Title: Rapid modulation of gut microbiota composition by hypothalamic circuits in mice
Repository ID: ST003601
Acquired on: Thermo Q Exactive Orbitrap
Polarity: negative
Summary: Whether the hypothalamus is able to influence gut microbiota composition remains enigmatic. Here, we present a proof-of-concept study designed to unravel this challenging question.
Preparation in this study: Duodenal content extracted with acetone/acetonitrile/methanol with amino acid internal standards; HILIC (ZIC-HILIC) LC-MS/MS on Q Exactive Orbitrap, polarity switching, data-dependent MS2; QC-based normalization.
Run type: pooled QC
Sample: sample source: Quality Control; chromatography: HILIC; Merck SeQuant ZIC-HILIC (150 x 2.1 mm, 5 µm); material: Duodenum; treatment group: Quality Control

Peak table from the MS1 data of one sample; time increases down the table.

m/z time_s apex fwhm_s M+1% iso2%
110.987 1853 2.6e4 32 - -
170.856 1853 2.4e4 19 - -
160.063 1853 2.0e4 55 - -
167.011 1853 1.6e4 19 - -
72.943 1856 1.4e5 90 - -
183.005 1856 1.3e5 39 - -
61.986 1856 7.1e4 32 - -
293.177 1856 4.2e4 58 - -
154.929 1856 2.6e4 19 - -
82.972 1859 5.1e5 61 - -
194.990 1859 4.0e4 210 - -
164.011 1859 3.0e4 13 - -
200.932 1859 2.9e4 106 - -
94.973 1859 2.8e4 126 - -
157.052 1859 2.5e4 87 - -
201.802 1859 2.5e4 23 - -
133.018 1859 2.5e4 26 - -
198.935 1859 2.4e4 35 - -
400.279 1859 2.2e4 68 - -
112.983 1862 6.7e4 71 - -
140.011 1862 6.3e4 36 - -
92.011 1862 3.4e4 42 - -
172.959 1862 2.7e4 26 - -
213.000 1862 2.7e4 65 - -
187.026 1862 2.5e4 19 - -
93.009 1866 7.4e5 13 - -
311.794 1866 1.9e4 16 - -
267.021 1869 2.6e4 42 - -
280.854 1869 2.4e4 16 - -
117.930 1869 1.8e4 35 - -
90.981 1872 1.5e5 48 - -
195.977 1872 3.1e4 55 - -
81.979 1872 2.6e4 48 - -
160.041 1872 2.2e4 61 - -
122.037 1872 2.2e4 74 - -
177.914 1872 2.1e4 29 - -
162.078 1875 2.3e4 42 - -
156.032 1875 1.9e4 45 - -
182.972 1879 4.3e4 100 - -
172.099 1879 3.0e4 42 - -
